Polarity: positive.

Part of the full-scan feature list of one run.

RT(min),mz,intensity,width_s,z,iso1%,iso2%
17.97,361.788,9.1e0,4,-,-,-
17.98,155.985,3.1e1,6,-,-,-
17.98,223.983,2.4e1,2,-,-,-
17.98,377.789,1.0e1,5,-,-,-
17.99,165.445,4.4e1,17,-,-,-
17.99,386.825,4.4e1,5,-,-,-
17.99,241.390,1.8e1,7,-,-,-
17.99,144.932,1.7e1,5,-,-,-
17.99,225.892,1.7e1,5,-,-,-
17.99,130.005,1.6e1,3,-,-,-
17.99,129.949,1.4e1,4,-,-,-
17.99,338.839,5.8e1,12,-,-,-
17.99,156.969,3.7e1,4,-,-,-
17.99,125.468,3.1e1,5,-,-,-
17.99,490.726,2.4e1,4,-,-,-
17.99,133.971,2.4e1,3,-,-,-
17.99,578.659,2.1e1,5,-,-,-
17.99,562.643,1.7e1,6,-,-,-
17.99,500.760,1.7e1,3,-,-,-
17.99,427.765,1.4e1,5,-,-,-
17.99,539.661,1.2e1,5,-,-,-
18.00,185.957,5.3e1,5,-,-,-
18.00,457.739,2.1e1,3,-,-,-
18.00,203.401,1.0e1,6,-,-,-
18.01,149.952,3.5e1,4,-,-,-
18.01,554.698,1.0e1,4,-,-,-
18.02,305.864,6.0e1,5,-,-,-
18.02,134.469,1.9e1,6,-,-,-
18.02,176.975,1.4e1,2,-,-,-
18.02,206.433,1.1e1,4,-,-,-
18.03,125.967,1.6e1,6,-,-,-
18.03,307.859,1.4e1,4,-,-,-
18.03,166.444,1.3e1,6,-,-,-
18.03,164.447,1.3e1,4,-,-,-
18.03,242.887,1.2e1,4,-,-,-
18.04,310.840,4.6e1,12,-,-,-
18.04,486.775,1.8e1,5,-,-,-
18.04,111.519,1.5e1,5,-,-,-
18.04,117.960,1.1e1,3,-,-,-
18.05,159.966,6.4e1,12,-,-,-
18.05,293.844,6.0e1,3,-,-,-
18.05,475.750,9.1e0,5,-,-,-
18.05,195.909,1.4e1,3,-,-,-
18.05,180.985,1.0e1,5,-,-,-
18.06,455.771,2.4e1,4,-,-,-
18.06,125.469,1.9e1,4,-,-,-
18.07,133.973,2.5e1,3,-,-,-
18.07,131.969,2.3e1,11,-,-,-
18.07,134.474,1.9e1,10,-,-,-
18.07,122.964,9.1e0,5,-,-,-
18.07,459.732,9.1e0,3,-,-,-
18.08,336.849,2.3e1,5,-,-,-
18.08,144.933,2.0e1,6,-,-,-
18.08,194.922,1.5e1,3,-,-,-
18.09,183.976,1.3e1,7,-,-,-
18.10,287.884,6.3e1,13,-,-,-
18.10,293.839,5.4e1,3,-,-,-
18.10,187.961,1.2e1,3,-,-,-
18.11,236.946,1.7e1,7,-,-,-
18.11,131.931,1.7e1,11,-,-,-
18.11,138.967,1.0e1,6,-,-,-
18.12,115.966,4.1e1,8,-,-,-
18.12,249.383,1.1e1,4,-,-,-
18.13,310.843,4.7e1,7,-,-,-
18.13,156.965,2.4e1,11,-,-,-
18.14,363.787,2.5e1,5,-,-,-
18.14,408.782,2.5e1,5,-,-,-
18.14,126.963,2.3e1,5,-,-,-
18.14,133.969,1.3e1,4,-,-,-
18.15,293.836,4.6e1,5,-,-,-
18.15,285.889,1.1e1,7,-,-,-
18.15,108.958,9.2e0,6,-,-,-
18.16,144.983,1.5e1,8,-,-,-
18.16,335.865,1.2e1,6,-,-,-
18.16,304.884,1.8e1,5,-,-,-
18.16,244.867,1.7e1,6,-,-,-
18.17,154.991,5.8e1,6,-,-,-
18.17,306.869,1.6e1,6,-,-,-
18.17,223.904,1.1e1,4,-,-,-
18.19,139.963,5.0e1,9,-,-,-
18.19,293.844,3.4e1,7,-,-,-
18.20,112.955,2.6e1,4,-,-,-
18.20,385.818,2.3e1,6,-,-,-
18.20,480.727,1.0e1,3,-,-,-
18.21,149.950,1.9e1,8,-,-,-
18.21,144.936,1.4e1,3,-,-,-
18.21,151.948,1.1e1,7,-,-,-
18.21,159.964,5.5e1,14,-,-,-
18.21,414.745,4.2e1,8,-,-,-
18.21,171.988,1.5e1,4,-,-,-
18.23,145.933,4.2e1,5,-,-,-
18.23,303.881,2.3e1,3,-,-,-
18.24,100.504,1.2e1,6,-,-,-
18.25,112.959,2.6e1,5,-,-,-
18.25,210.928,1.4e1,4,-,-,-
18.26,193.916,6.5e1,9,-,-,-
18.26,408.783,2.2e1,5,-,-,-
18.28,338.840,3.7e1,3,-,-,-
18.28,112.955,2.4e1,5,-,-,-
18.29,276.885,1.6e1,4,-,-,-
18.30,139.960,4.9e1,3,-,-,-
18.32,111.971,3.5e1,10,-,-,-
18.32,275.888,2.0e1,8,-,-,-
18.32,111.013,1.8e1,5,-,-,-
18.32,117.933,2.1e1,8,-,-,-
18.32,100.509,1.4e1,4,-,-,-
18.32,410.764,1.3e1,5,-,-,-
18.32,101.962,9.1e0,6,-,-,-
18.32,235.863,9.1e0,5,-,-,-
18.33,131.963,1.3e1,4,-,-,-
18.34,144.930,1.3e1,5,-,-,-
18.34,117.961,1.1e1,5,-,-,-
18.35,338.836,3.7e1,5,-,-,-
18.35,139.964,3.7e1,8,-,-,-
18.35,111.019,1.6e1,7,-,-,-
18.36,334.871,1.2e1,2,-,-,-
18.36,163.941,1.1e1,5,-,-,-
18.37,210.918,1.5e1,6,-,-,-
18.38,193.920,4.8e1,5,-,-,-
18.39,143.957,3.9e1,13,-,-,-
18.42,100.935,1.0e1,4,-,-,-
18.42,108.965,9.1e0,5,-,-,-
18.42,107.954,9.1e0,6,-,-,-
18.43,110.013,9.1e0,5,-,-,-
18.43,115.967,1.8e1,5,-,-,-
18.43,385.825,1.1e1,3,-,-,-
18.43,163.936,1.0e1,4,-,-,-
18.44,159.967,3.8e1,10,-,-,-
18.46,118.941,2.9e1,11,-,-,-
18.48,241.884,1.7e1,3,-,-,-
18.49,149.944,9.1e0,4,-,-,-
18.49,275.876,1.4e1,6,-,-,-
18.49,131.977,9.2e0,3,-,-,-
18.49,100.928,8.6e0,7,-,-,-
18.51,149.949,1.3e1,4,-,-,-
18.51,126.970,1.0e1,4,-,-,-
18.52,112.955,2.0e1,10,-,-,-
18.52,146.939,1.4e1,7,-,-,-
18.53,140.995,1.0e1,5,-,-,-
18.54,246.858,2.7e1,6,-,-,-
18.54,117.934,3.6e1,11,-,-,-
18.54,414.738,1.6e1,6,-,-,-
18.55,193.920,2.9e1,6,-,-,-
18.56,118.941,3.3e1,5,-,-,-
18.56,135.944,2.0e1,8,-,-,-
18.57,139.958,2.5e1,4,-,-,-
18.59,143.958,3.3e1,3,-,-,-
18.63,246.862,2.9e1,6,-,-,-
18.63,159.965,2.6e1,6,-,-,-
18.64,142.960,3.6e1,11,-,-,-
18.64,100.927,1.4e1,5,-,-,-
18.64,163.940,1.2e1,8,-,-,-
18.66,414.739,1.8e1,3,-,-,-
18.67,135.940,1.9e1,5,-,-,-
18.68,118.942,4.4e1,12,-,-,-
18.68,184.982,1.4e1,7,-,-,-
18.68,112.959,1.1e1,6,-,-,-
18.69,117.937,3.3e1,10,-,-,-
18.70,186.956,3.4e1,7,1,21,-
18.71,107.950,1.5e1,6,-,-,-
18.73,246.858,1.6e1,5,-,-,-
18.73,100.931,1.6e1,5,-,-,-
18.74,146.939,1.5e1,4,-,-,-
18.75,258.877,2.9e1,9,-,-,-
18.76,408.779,1.4e1,4,-,-,-
18.80,246.865,1.6e1,4,-,-,-
18.81,146.938,2.1e1,9,-,-,-
18.81,263.863,1.8e1,4,-,-,-
18.82,117.933,4.4e1,11,-,-,-
18.82,145.926,4.3e1,5,-,-,-
18.84,186.958,3.5e1,3,-,-,-
18.84,408.777,1.3e1,7,-,-,-
18.86,235.866,1.0e1,5,-,-,-
18.87,118.940,4.1e1,8,-,-,-
18.87,107.951,2.0e1,7,-,-,-
18.88,146.933,1.4e1,4,-,-,-
18.89,186.954,3.3e1,12,-,-,-
18.90,128.950,4.4e1,11,-,-,-
18.91,241.876,1.3e1,5,-,-,-
18.91,154.963,9.1e0,4,-,-,-
18.92,145.930,5.0e1,40,-,-,-
18.92,135.941,2.7e1,11,-,-,-
18.92,139.964,2.4e1,9,-,-,-
18.92,193.917,1.5e1,5,-,-,-
18.93,117.938,4.1e1,5,-,-,-
18.95,100.932,1.4e1,16,-,-,-
18.96,118.942,4.6e1,27,-,-,-
18.98,117.934,3.6e1,25,-,-,-
19.03,263.860,1.6e1,4,-,-,-
19.03,235.858,1.0e1,5,-,-,-
19.06,195.912,9.1e0,3,-,-,-
19.07,143.958,3.7e1,8,-,-,-
19.07,163.942,1.5e1,7,-,-,-
19.07,408.774,9.1e0,4,-,-,-
19.08,193.918,1.5e1,5,-,-,-
19.09,112.954,1.3e1,6,-,-,-
19.12,146.937,2.2e1,5,-,-,-
19.14,145.929,4.4e1,4,-,-,-
19.14,135.943,3.0e1,16,-,-,-
19.14,114.972,1.4e1,4,-,-,-
